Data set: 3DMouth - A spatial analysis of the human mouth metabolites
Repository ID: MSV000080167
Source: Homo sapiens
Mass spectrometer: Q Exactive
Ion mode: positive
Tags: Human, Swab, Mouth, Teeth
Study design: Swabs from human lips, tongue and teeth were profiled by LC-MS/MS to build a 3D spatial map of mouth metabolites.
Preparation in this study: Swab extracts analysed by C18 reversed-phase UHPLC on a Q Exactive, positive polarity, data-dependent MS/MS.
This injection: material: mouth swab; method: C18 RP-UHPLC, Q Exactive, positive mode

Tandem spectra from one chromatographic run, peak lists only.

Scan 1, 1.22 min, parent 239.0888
81.0711, 9 | 84.9611, 39 | 89.0602, 87 | 90.0926, 10 | 114.0926, 7 | 125.0163, 16 | 133.0878, 45 | 177.0682, 56 | 192.9495, 12 | 194.0942, 25 | 194.9434, 100 | 195.1256, 12 | 200.9216, 51 | 215.9196, 12 | 217.9593, 80 | 218.9322, 35 | 223.1187, 8 | 234.9048, 13

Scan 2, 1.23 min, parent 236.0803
84.9612, 5 | 88.0770, 5 | 111.0454, 4 | 149.0721, 3 | 155.0723, 17 | 163.0302, 9 | 169.9326, 18 | 183.9122, 19 | 185.9301, 5 | 193.0996, 4 | 201.9226, 22 | 203.9384, 19 | 213.9225, 100 | 214.0889, 5 | 214.9264, 8 | 219.9333, 10 | 231.9330, 16 | 236.0802, 26

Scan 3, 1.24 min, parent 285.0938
90.9482, 10 | 100.0772, 71 | 113.0137, 9 | 151.1540, 9 | 156.9956, 18 | 174.0001, 41 | 175.0070, 42 | 189.9927, 30 | 218.9979, 23 | 220.8842, 10 | 239.0909, 14 | 262.0138, 73 | 263.0245, 12 | 263.9090, 100 | 273.0398, 9

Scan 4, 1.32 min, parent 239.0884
84.9612, 37 | 87.0452, 9 | 89.0602, 80 | 91.9276, 6 | 95.0864, 11 | 100.0772, 8 | 102.9719, 8 | 103.0768, 33 | 109.1024, 7 | 125.0169, 45 | 133.0878, 32 | 194.9437, 100 | 195.1250, 10 | 200.9036, 8 | 200.9216, 30 | 215.9678, 7 | 217.9630, 63 | 218.9326, 24

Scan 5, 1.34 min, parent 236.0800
84.9610, 6 | 88.0767, 3 | 89.0609, 2 | 155.0702, 18 | 163.0300, 6 | 169.9326, 20 | 173.0832, 6 | 181.0642, 2 | 183.9120, 21 | 185.9295, 2 | 186.9370, 2 | 201.9256, 19 | 203.9385, 19 | 213.9224, 100 | 214.0892, 6 | 214.9267, 12 | 219.9329, 9 | 231.9328, 18

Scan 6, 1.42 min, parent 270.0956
84.9611, 18 | 89.0608, 6 | 91.9271, 3 | 102.9711, 3 | 103.0766, 12 | 123.0934, 19 | 156.1745, 31 | 192.9122, 10 | 203.8861, 4 | 210.9232, 7 | 220.9070, 5 | 246.8844, 4 | 247.0496, 4 | 248.9023, 5 | 254.1311, 3 | 260.9367, 4 | 266.9142, 6 | 270.0957, 100

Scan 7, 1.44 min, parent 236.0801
84.9610, 6 | 88.0770, 6 | 155.0724, 20 | 163.0279, 9 | 169.9327, 21 | 173.0823, 5 | 177.0561, 3 | 181.0399, 3 | 183.9148, 16 | 185.9294, 3 | 186.9373, 4 | 201.9226, 22 | 203.9384, 20 | 213.9224, 100 | 214.0888, 6 | 214.9242, 5 | 219.9365, 8 | 231.9369, 16

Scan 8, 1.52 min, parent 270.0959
84.9611, 21 | 89.0608, 5 | 100.0767, 7 | 103.0768, 12 | 121.1022, 3 | 123.0935, 21 | 124.0778, 4 | 156.1768, 32 | 192.9106, 22 | 203.0304, 3 | 210.9225, 11 | 214.0613, 5 | 238.9183, 4 | 248.9045, 14 | 253.1677, 4 | 254.1302, 4 | 266.9138, 11 | 270.0961, 100

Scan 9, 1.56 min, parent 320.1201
214.0612, 75 | 226.0334, 31 | 232.0707, 97 | 303.0971, 100

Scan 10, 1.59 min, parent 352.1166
95.1015, 5 | 114.1228, 6 | 202.0423, 6 | 230.1421, 7 | 352.1163, 100

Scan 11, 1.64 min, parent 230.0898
79.9005, 6 | 84.9611, 45 | 87.0452, 11 | 102.9719, 8 | 111.0448, 6 | 120.9822, 7 | 155.8050, 7 | 163.2000, 6 | 164.9848, 7 | 192.9107, 44 | 208.9589, 36 | 210.9220, 44 | 230.0937, 100

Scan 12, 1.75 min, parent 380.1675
183.8030, 40 | 209.7882, 43 | 214.0606, 100 | 240.9164, 42 | 257.1001, 44
